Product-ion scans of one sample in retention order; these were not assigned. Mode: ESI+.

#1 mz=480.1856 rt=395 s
138.022:9 175.150:8 182.120:9 201.006:8 219.015:9 250.184:10 295.138:8 304.078:8 305.802:7 320.262:9 321.126:8 333.127:8 337.146:8 342.684:8 348.656:10 349.173:11 372.249:58 373.257:8 408.223:13 410.224:20 419.722:8 424.228:9 432.255:9 439.377:8 441.290:9 441.780:19 442.286:15 442.786:8 444.206:100 445.207:20 446.203:56 447.206:10 448.196:13 448.953:8 470.744:7 480.180:34

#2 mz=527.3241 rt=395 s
117.070:3 124.098:3 156.104:4 192.912:4 201.006:3 204.054:4 208.131:3 233.117:3 243.126:3 251.230:5 263.219:4 280.858:3 293.059:3 295.152:3 334.269:6 347.794:3 360.213:3 366.262:4 369.319:3 371.165:3 374.279:4 385.750:3 394.209:4 403.130:4 406.208:3 414.284:3 415.086:3 419.184:3 443.156:5 473.270:3 512.136:3 524.297:3 524.902:3 527.317:100

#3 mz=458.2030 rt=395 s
129.080:9 182.130:12 239.240:9 265.241:10 312.778:10 318.244:53 332.256:20 354.221:32 355.213:13 356.216:9 368.235:16 375.137:9 390.190:37 391.191:37 391.254:10 392.190:29 393.188:12 404.212:24 405.208:15 406.208:28 420.228:10 423.219:12 424.220:15 426.171:100 427.174:9 427.797:11 428.167:54 429.174:11 430.165:9 440.191:24 441.191:11 441.779:11 442.186:18 444.188:9 455.730:11 458.197:83

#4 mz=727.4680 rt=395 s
219.015:5 244.104:4 245.138:5 293.203:5 295.162:6 301.148:5 305.172:8 317.108:6 355.201:5 360.253:4 367.249:6 371.261:6 372.155:4 374.266:19 375.270:7 376.271:5 395.019:5 409.147:5 440.767:5 446.218:10 447.213:9 448.214:9 449.218:8 478.738:5 554.769:5 577.226:5 605.293:5 632.641:4 634.269:5 679.847:5 683.230:6 708.759:6 709.410:4 724.851:5 725.265:5 727.461:100

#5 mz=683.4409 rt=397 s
177.071:4 214.120:5 226.956:4 241.147:4 260.877:3 261.185:3 263.122:4 266.916:5 287.144:4 313.056:4 324.100:4 331.179:4 357.185:4 362.110:4 374.224:5 385.274:4 397.265:3 406.205:4 411.691:4 425.236:3 438.226:4 446.216:6 450.219:5 456.244:5 468.290:4 512.234:4 546.148:4 565.172:4 569.206:5 601.910:5 607.598:4 634.755:3 635.287:4 642.320:4 681.342:4 683.433:100

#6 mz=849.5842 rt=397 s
100.111:20 146.120:16 149.048:15 196.133:32 210.148:34 228.160:23 340.249:16 341.244:86 342.245:37 359.241:16 392.209:15 394.201:18 406.215:19 410.247:16 422.229:14 424.237:92 425.239:27 426.235:29 427.236:17 438.297:15 440.313:40 441.317:21 569.391:100 570.391:31 579.266:21 593.284:32 620.420:16 621.421:34 694.318:21 695.324:23 695.369:28 719.484:26 720.507:28 846.477:30 847.419:24 849.577:26

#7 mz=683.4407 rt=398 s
185.100:4 240.115:4 243.116:3 263.121:14 310.098:4 320.146:5 325.122:4 335.285:4 356.226:3 357.237:4 360.170:3 371.748:4 374.255:4 393.209:3 400.238:5 418.719:4 424.232:5 437.227:3 446.219:7 456.283:4 467.257:4 472.714:4 478.345:3 483.377:3 515.311:6 529.257:3 543.194:4 552.661:4 571.036:3 595.380:4 597.344:4 604.164:3 604.839:3 618.716:4 623.279:4 683.434:100

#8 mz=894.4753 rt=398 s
116.075:9 232.212:10 243.172:10 309.702:9 313.102:14 320.256:9 357.173:11 374.262:14 390.267:10 392.267:10 410.245:12 433.307:9 464.194:11 465.203:20 467.550:9 472.275:11 473.066:9 494.231:11 501.284:9 506.258:24 507.259:27 594.196:11 621.322:74 622.330:10 627.256:9 678.337:25 763.431:11 779.399:9 829.511:9 830.501:54 831.506:42 832.500:12 833.498:11 891.451:15 892.457:20 894.462:100

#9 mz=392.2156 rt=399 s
113.132:3 120.102:4 130.100:4 158.994:3 168.062:4 207.033:4 211.062:3 223.065:6 224.062:6 224.092:3 225.041:4 226.033:3 235.105:4 283.041:4 302.054:7 308.673:3 320.257:19 321.256:5 331.226:3 332.666:4 335.679:3 336.697:4 342.035:3 349.016:5 349.188:4 354.174:4 356.232:39 357.053:3 357.237:19 358.232:14 358.303:5 358.698:4 371.756:4 372.209:4 390.257:8 392.212:100

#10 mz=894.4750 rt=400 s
209.114:9 254.087:10 258.113:12 265.153:10 307.168:10 341.141:11 372.255:11 396.248:28 400.233:13 410.237:23 411.235:12 412.216:44 413.944:10 414.250:16 437.222:10 450.231:24 464.184:11 466.185:10 467.183:10 472.290:13 473.288:11 474.225:10 478.279:10 506.263:22 507.263:19 525.313:11 609.317:10 621.324:78 622.327:17 662.799:11 830.505:100 831.504:40 832.497:14 875.439:10 892.445:12 894.466:91

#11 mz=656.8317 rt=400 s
334.272:5 336.220:4 343.228:4 346.208:5 360.221:12 371.256:100 371.758:60 372.258:16 372.762:5 389.253:5 390.245:5 407.235:32 407.733:17 408.235:22 408.733:7 409.234:5 409.732:5 424.234:4 425.220:4 443.762:8 446.222:4 600.858:13 601.363:11 601.860:12 602.364:8 618.848:8 619.846:17 620.350:6 620.853:5 621.349:6 636.836:8 637.834:13 638.333:4 638.835:7 639.330:5 656.828:5

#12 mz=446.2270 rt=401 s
371.257:5 371.758:3 374.265:7 410.244:100 411.246:25 412.241:37 413.243:4

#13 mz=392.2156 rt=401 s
120.100:12 129.078:8 130.088:8 142.080:8 157.080:11 175.072:7 184.137:9 196.121:10 225.061:8 227.037:7 282.044:7 297.077:7 320.258:40 321.262:40 322.279:7 326.743:7 347.127:7 356.234:100 357.241:30 358.231:27 359.155:8 359.233:13 389.269:9 390.264:12

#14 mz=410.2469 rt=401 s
141.062:5 181.111:5 235.234:6 272.121:5 331.150:5 334.264:4 335.278:7 339.236:5 340.241:7 343.222:6 344.229:5 370.243:13 371.158:9 371.259:15 371.758:20 372.243:9 373.243:5 373.777:6 374.266:10 390.251:7 394.181:5 407.220:5 408.219:24 410.242:100

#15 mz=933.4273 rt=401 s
100.110:7 346.204:15 360.219:32 361.220:11 364.172:19 364.210:7 374.266:8 382.179:11 390.227:34 391.237:13 392.232:9 396.195:7 410.242:100 411.247:13 426.205:23 427.207:12 428.206:10 446.219:69 447.218:10 448.221:9 463.183:11 464.176:9 472.209:53 473.217:13 474.213:26 506.228:9 508.190:41 509.188:10 510.190:24 513.301:36 514.209:13 514.299:9 515.321:21 718.851:10 931.426:10 933.421:15

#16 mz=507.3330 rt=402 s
171.057:4 171.172:5 172.067:4 183.099:5 200.101:7 207.064:4 222.045:4 233.231:7 247.135:4 251.236:9 273.134:4 291.163:5 325.274:7 326.272:6 328.194:11 329.192:5 343.284:4 346.203:9 360.224:10 364.173:16 365.175:5 366.168:9 381.192:8 390.227:8 408.230:6 410.231:6 413.159:4 426.205:10 428.204:5 436.242:8 462.180:4 472.214:38 473.220:5 474.216:10 487.315:5 507.328:100

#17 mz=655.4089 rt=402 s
209.071:6 218.153:6 235.129:7 258.087:5 311.260:6 318.169:5 320.254:8 334.274:5 335.284:5 343.045:5 360.225:12 371.257:32 371.762:17 388.264:5 389.250:6 389.745:8 390.225:6 401.178:17 407.232:21 407.738:12 408.236:12 408.736:9 409.230:7 409.737:5 426.227:5 440.721:6 446.215:6 495.295:15 496.293:5 600.839:7 601.357:17 601.854:11 602.358:11 603.377:7 620.365:5 655.404:100

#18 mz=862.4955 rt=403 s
245.073:23 335.227:21 360.234:19 371.251:84 371.772:20 381.264:19 389.249:20 407.305:20 408.242:21 410.241:95 412.154:23 412.261:19 439.209:23 446.218:83 447.274:21 466.161:25 469.230:20 533.340:21 554.286:20 566.319:44 569.335:22 593.276:38 595.273:21 609.307:20 611.352:24 637.356:23 655.810:49 673.469:21 708.338:67 709.346:25 747.439:24 785.396:20 848.581:20 858.553:68 859.564:100 860.557:41

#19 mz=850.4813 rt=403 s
120.101:10 313.247:6 341.238:9 356.233:23 357.237:6 370.250:10 372.253:9 388.261:13 389.265:5 392.210:21 393.214:7 394.208:21 394.263:6 395.210:5 396.202:10 406.221:10 407.230:7 408.226:8 410.238:7 424.236:100 424.296:5 425.240:21 426.236:58 427.237:20 428.227:11 429.233:5 430.909:5 569.394:5 609.267:5 694.335:6 719.487:8 846.568:8 847.563:6 848.463:16 848.581:13 850.477:12

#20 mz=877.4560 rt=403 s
345.145:3 374.267:20 375.269:19 376.268:3 410.243:59 411.244:34 412.241:100 413.243:37 414.242:8 446.219:23 447.223:14 448.217:94 449.220:50 450.215:42 451.217:21 452.217:4 589.195:3 875.500:3

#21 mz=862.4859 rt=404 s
183.122:1 281.122:1 355.253:1 359.139:2 363.160:1 399.135:1 410.242:1 412.167:2 413.163:1 441.209:1 444.193:2 445.196:1 446.220:1 466.182:3 484.189:2 485.190:2 537.252:1 538.255:1 583.403:2 584.413:1 591.320:1 593.276:14 594.277:9 594.356:1 595.278:5 612.303:1 708.338:15 709.344:7 710.343:3 747.438:1 775.452:1 858.558:2 859.487:1 859.559:2 860.560:1 862.476:100

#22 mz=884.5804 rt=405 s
183.153:1 201.125:1 210.148:2 211.148:1 261.124:1 274.168:1 319.662:1 320.182:2 321.187:1 328.108:1 355.171:1 371.169:1 407.273:1 430.131:1 438.276:1 444.238:1 447.281:1 460.276:13 461.278:4 464.194:1 478.286:1 621.239:1 636.447:1 642.259:1 656.583:1 657.562:1 700.933:1 727.494:2 812.517:1 832.673:1 854.879:1 880.443:2 881.458:1 881.580:1 882.757:1 884.573:100

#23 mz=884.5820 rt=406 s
130.086:1 320.183:2 321.184:1 447.281:1 460.278:10 461.282:2 462.287:1 478.289:1 605.390:1 727.498:1 728.491:1 884.573:100

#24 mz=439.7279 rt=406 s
121.063:4 133.084:6 148.090:4 182.115:19 210.147:7 220.166:5 229.069:4 239.079:4 251.139:4 267.141:4 280.193:3 302.082:3 303.197:5 314.124:6 315.179:8 320.256:4 327.106:5 346.144:4 347.138:3 362.654:20 363.158:11 363.656:4 371.659:24 372.161:13 372.658:6 373.086:9 373.678:4 374.092:5 383.175:6 391.101:4 400.091:3 426.771:8 427.280:5 428.127:5 437.072:3 439.723:100

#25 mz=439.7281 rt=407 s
121.064:7 182.118:11 209.116:4 210.147:9 220.166:4 248.163:6 251.140:6 252.193:4 273.052:5 280.184:7 303.189:4 303.703:4 312.134:5 314.124:4 315.176:4 316.180:7 319.149:4 321.134:3 362.658:18 363.157:13 363.656:9 364.216:9 365.663:5 366.167:8 371.660:22 372.164:18 372.670:5 373.091:8 373.662:5 374.085:5 383.174:6 391.101:4 426.774:19 427.279:4 427.777:3 439.724:100

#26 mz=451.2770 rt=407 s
100.111:10 130.052:4 182.156:10 210.149:15 218.029:4 224.092:4 239.120:4 247.775:4 248.063:5 248.132:4 281.234:4 291.141:6 311.175:4 320.167:7 336.147:6 339.150:4 347.186:4 350.696:4 368.207:4 369.170:5 371.146:5 374.268:4 375.263:6 380.183:6 398.196:22 404.226:4 405.242:5 410.241:28 411.240:13 412.242:36 413.245:9 414.242:8 432.181:5 448.218:10 449.214:7 451.272:100

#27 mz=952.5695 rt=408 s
337.099:2 381.190:4 384.664:3 408.201:3 410.191:2 440.136:2 446.258:2 448.312:2 460.275:5 461.284:3 478.284:3 507.359:2 527.316:3 619.192:2 703.792:2 873.203:2 874.928:2 884.571:100 885.454:4 885.574:49 886.567:15 887.569:3 902.528:4 902.549:3 906.546:4 907.541:4 908.552:3

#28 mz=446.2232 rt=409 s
120.097:3 126.867:3 168.100:2 169.152:3 171.102:2 181.122:2 182.123:2 205.056:3 210.151:11 256.093:2 257.085:2 274.055:2 297.159:2 303.193:7 304.200:3 364.219:4 365.219:4 366.144:2 367.149:3 369.748:3 371.143:2 372.129:2 374.261:8 376.275:3 392.445:3 410.243:100 411.244:15 412.239:29 413.244:5 426.782:3 427.273:7 427.777:4 443.285:3 443.755:4 444.721:3 446.220:27

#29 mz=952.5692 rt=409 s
187.952:2 386.207:4 399.203:2 447.283:3 453.270:2 460.275:4 464.264:2 500.280:4 527.318:3 528.325:3 710.817:2 883.460:2 884.572:100 884.688:3 885.343:3 885.574:59 886.581:16 887.583:5 888.584:2 902.540:4 903.549:2 906.558:5 907.451:2 949.552:2 952.558:2

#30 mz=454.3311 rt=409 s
115.052:5 121.095:4 149.092:5 155.125:5 160.068:4 174.050:4 183.153:4 184.073:5 197.058:4 205.065:5 228.094:5 248.127:5 257.142:5 280.192:5 293.107:4 297.142:5 302.093:7 319.178:5 354.223:5 364.155:5 365.181:5 370.667:4 406.218:5 407.294:15 412.177:5 412.726:4 438.237:4 441.314:9 450.773:5 451.271:100 451.325:5 451.450:5 451.695:5 451.774:55 452.280:26 452.768:13

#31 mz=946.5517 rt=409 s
210.161:6 313.285:6 338.174:6 351.154:5 362.653:6 369.166:7 380.190:18 386.201:7 398.197:51 399.200:7 402.200:6 408.180:29 409.178:9 416.208:8 426.187:9 427.187:7 463.251:20 464.249:11 494.251:19 495.237:7 512.267:17 513.259:7 593.289:6 814.448:6 815.476:11 816.462:7 840.500:6 862.484:6 884.570:100 896.441:6 900.462:7 900.537:62 901.533:15 902.548:10 903.541:12 946.539:42

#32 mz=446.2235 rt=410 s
210.147:3 211.153:2 220.166:2 221.172:2 251.131:2 252.138:3 374.265:6 410.243:100 411.247:23 412.240:26 413.242:3 427.777:2 443.279:3 443.782:4 446.218:17

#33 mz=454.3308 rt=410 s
91.059:6 100.111:7 178.073:6 210.151:6 211.157:6 218.079:6 220.083:6 241.088:7 248.131:7 257.137:7 271.097:7 276.129:9 277.039:6 295.111:6 302.924:8 311.126:9 311.681:7 312.127:8 321.665:6 349.169:7 352.140:6 353.190:6 354.849:6 371.707:6 397.250:6 407.292:18 408.310:6 413.247:13 432.246:6 443.780:12 450.448:7 450.767:12 451.274:88 451.772:100 452.274:13 452.770:19

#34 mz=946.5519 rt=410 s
201.094:12 211.175:8 380.179:15 381.175:9 381.202:8 385.157:9 398.192:43 399.211:9 400.207:8 408.176:22 409.174:9 410.239:8 416.296:9 426.191:13 427.194:8 448.220:8 451.149:8 451.784:13 452.287:11 467.245:8 494.267:8 512.266:18 527.309:9 743.362:8 827.394:8 862.483:9 884.570:100 884.704:12 885.588:16 900.536:41 900.808:8 901.531:28 902.525:10 942.434:9 942.478:13 943.529:9

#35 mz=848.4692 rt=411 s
108.046:1 121.066:1 135.084:2 244.171:1 284.221:1 297.139:1 336.180:1 360.153:1 363.145:1 371.212:1 398.314:1 446.258:1 447.142:2 448.200:1 484.183:1 535.273:3 536.275:2 541.215:2 551.257:2 570.378:1 579.262:4 580.271:2 597.274:4 598.269:2 604.286:1 620.426:1 694.323:32 695.325:18 696.327:5 816.818:1 843.633:1 844.497:3 845.515:2 845.608:1 846.492:3 848.459:100

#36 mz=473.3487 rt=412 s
126.057:9 135.082:11 151.057:7 172.200:7 184.064:7 185.122:8 234.185:8 239.114:7 245.051:11 298.272:7 311.133:10 311.263:7 316.067:9 318.169:9 321.269:10 328.685:7 359.253:8 379.254:7 381.268:7 389.096:7 402.176:7 407.285:7 412.160:8 431.759:11 432.230:11 438.193:7 439.736:10 440.229:8 440.721:9 441.729:8 450.701:7 450.777:18 452.168:9 471.194:9 473.343:100

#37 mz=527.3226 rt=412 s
140.979:6 174.017:5 177.113:5 205.036:5 344.218:6 344.251:5 346.311:7 353.063:5 402.203:4 407.213:5 440.216:5 447.676:5 447.706:6 467.692:6 473.218:5 478.293:5 485.318:5 500.042:5 512.145:6 515.673:5 517.270:7 525.213:8 525.295:10 525.351:5 527.318:100

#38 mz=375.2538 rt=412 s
124.078:8 135.054:12 156.133:8 173.052:8 185.127:10 219.024:8 249.090:8 281.159:9 290.140:6 346.226:6 360.305:6 373.151:8 373.216:8 373.254:7 375.250:100

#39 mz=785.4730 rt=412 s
156.095:9 177.118:9 199.145:9 207.139:9 301.114:11 315.104:10 360.284:9 368.249:9 371.165:10 396.144:9 423.191:9 429.190:9 447.323:11 448.218:14 451.783:10 453.206:10 483.208:13 484.187:11 487.201:10 497.203:12 525.230:12 526.253:14 527.310:9 566.205:9 569.288:11 595.322:10 596.303:9 613.312:24 614.312:12 627.326:11 636.824:9 711.391:24 711.437:14 754.060:9 781.541:11 785.469:100

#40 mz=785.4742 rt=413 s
107.097:5 109.096:6 301.091:12 315.113:8 321.119:6 322.758:6 357.139:6 360.106:6 385.182:7 399.212:6 414.224:6 417.267:9 426.193:6 429.210:7 438.177:6 443.190:9 452.236:6 456.721:7 465.264:6 485.239:7 489.695:6 497.200:9 499.228:8 509.282:6 541.260:5 553.263:8 555.271:7 569.294:9 579.328:6 596.319:6 613.313:17 649.428:6 711.396:19 712.396:7 745.347:6 785.466:100

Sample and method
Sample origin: Cyanobacteria
Acquired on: maXis
Study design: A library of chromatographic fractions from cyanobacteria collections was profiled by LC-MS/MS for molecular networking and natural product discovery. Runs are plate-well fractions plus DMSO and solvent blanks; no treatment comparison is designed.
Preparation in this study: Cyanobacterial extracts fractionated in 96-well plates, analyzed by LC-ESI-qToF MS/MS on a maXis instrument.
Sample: method: LC-ESI-qToF MS/MS, maXis
Project: Cyanobacteria
